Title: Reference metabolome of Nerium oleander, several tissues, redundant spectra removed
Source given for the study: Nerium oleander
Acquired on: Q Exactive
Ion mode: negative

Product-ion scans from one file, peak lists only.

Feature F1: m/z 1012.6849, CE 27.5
78.9589 -> 6; 152.9954 -> 2; 224.0683 -> 3; 255.2328 -> 47; 377.3222 -> 3; 393.3154 -> 4; 395.3318 -> 17; 397.3127 -> 4;
413.3423 -> 19; 423.3264 -> 11; 439.3223 -> 2; 480.3093 -> 45; 499.3428 -> 14; 516.3384 -> 2; 517.3534 -> 100; 1012.6840 -> 3

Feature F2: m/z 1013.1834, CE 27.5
151.0035 -> 7; 163.0033 -> 2; 178.9983 -> 4; 227.0351 -> 3; 243.0297 -> 9; 255.0298 -> 25; 271.0247 -> 52; 300.0274 -> 100;
301.0349 -> 25; 463.0886 -> 4; 505.0990 -> 70; 506.0989 -> 2

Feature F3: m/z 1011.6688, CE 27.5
191.0560 -> 3; 393.3200 -> 3; 423.3279 -> 8; 425.3424 -> 4; 441.3384 -> 5; 467.3156 -> 3; 469.3327 -> 6; 487.3428 -> 100;
523.3183 -> 9; 685.3321 -> 2

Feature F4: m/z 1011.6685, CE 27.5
487.3426 -> 100; 488.3445 -> 4; 523.3195 -> 27

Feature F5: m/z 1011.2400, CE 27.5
191.0557 -> 5; 283.0614 -> 5; 285.0405 -> 4; 295.0611 -> 6; 297.0404 -> 7; 297.0766 -> 22; 298.0493 -> 5; 311.0562 -> 5;
323.0568 -> 6; 325.0718 -> 8; 327.0510 -> 16; 328.0587 -> 5; 353.0667 -> 45; 357.0617 -> 14; 365.0663 -> 9; 383.0773 -> 40;
413.0882 -> 6; 425.0880 -> 5; 443.0986 -> 6; 447.0936 -> 18; 473.1090 -> 5; 563.1407 -> 100

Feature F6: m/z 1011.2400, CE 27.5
191.0557 -> 5; 283.0614 -> 5; 285.0405 -> 4; 295.0611 -> 6; 297.0404 -> 7; 297.0766 -> 22; 298.0493 -> 5; 311.0562 -> 5;
323.0568 -> 6; 325.0718 -> 8; 327.0510 -> 16; 328.0587 -> 5; 353.0667 -> 45; 357.0617 -> 14; 365.0663 -> 9; 383.0773 -> 40;
413.0882 -> 6; 425.0880 -> 5; 443.0986 -> 6; 447.0936 -> 18; 473.1090 -> 5; 563.1407 -> 100

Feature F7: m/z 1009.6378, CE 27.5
71.0501 -> 3; 397.3115 -> 2; 413.3431 -> 4; 414.3480 -> 2; 457.3327 -> 10; 458.3357 -> 7; 459.3419 -> 4; 503.3380 -> 100;
504.3415 -> 99; 505.3442 -> 40; 1009.6375 -> 26

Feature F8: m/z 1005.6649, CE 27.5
83.0502 -> 2; 93.0345 -> 4; 135.0450 -> 4; 191.0564 -> 17; 406.2888 -> 2; 419.2946 -> 4; 421.3137 -> 2; 439.3212 -> 2;
441.3367 -> 4; 457.3312 -> 3; 473.3279 -> 2; 483.3107 -> 32; 485.3265 -> 3; 501.3223 -> 100; 502.3259 -> 15; 503.3374 -> 65;
837.9980 -> 2; 855.0295 -> 2

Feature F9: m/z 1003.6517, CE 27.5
83.0501 -> 6; 191.0554 -> 4; 341.2481 -> 7; 407.2981 -> 4; 451.2857 -> 18; 455.3174 -> 4; 481.2959 -> 20; 499.3067 -> 100;
500.3088 -> 6; 501.3226 -> 2; 503.3372 -> 11

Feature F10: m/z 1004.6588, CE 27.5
78.9589 -> 3; 191.0562 -> 2; 277.2170 -> 20; 487.3427 -> 100; 488.3459 -> 4; 502.2935 -> 29; 1004.6583 -> 2

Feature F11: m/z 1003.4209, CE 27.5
99.9257 -> 12; 116.9284 -> 100

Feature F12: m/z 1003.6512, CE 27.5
83.0503 -> 4; 191.0562 -> 4; 341.2487 -> 7; 377.2849 -> 2; 407.2947 -> 4; 423.3306 -> 3; 425.3442 -> 2; 451.2850 -> 21;
481.2961 -> 14; 485.3271 -> 6; 499.3067 -> 100; 500.3106 -> 3; 503.3380 -> 22

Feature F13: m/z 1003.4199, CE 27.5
99.9256 -> 12; 116.9284 -> 100

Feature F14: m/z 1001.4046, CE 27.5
99.9257 -> 13; 116.9285 -> 100; 191.0560 -> 2

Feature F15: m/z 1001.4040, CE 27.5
99.9256 -> 13; 116.9284 -> 100; 116.9723 -> 2; 191.0556 -> 3; 559.2487 -> 2

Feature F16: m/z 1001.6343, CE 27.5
83.0502 -> 6; 191.0560 -> 3; 323.2375 -> 2; 341.2475 -> 3; 363.2702 -> 4; 377.2852 -> 4; 379.3000 -> 5; 389.2864 -> 5;
407.2956 -> 6; 409.3116 -> 22; 425.3069 -> 2; 427.3299 -> 2; 453.3008 -> 9; 455.3171 -> 3; 469.2955 -> 3; 471.3103 -> 4;
481.2962 -> 19; 482.2986 -> 3; 499.3068 -> 100; 500.3104 -> 21; 501.3215 -> 85; 502.3261 -> 3
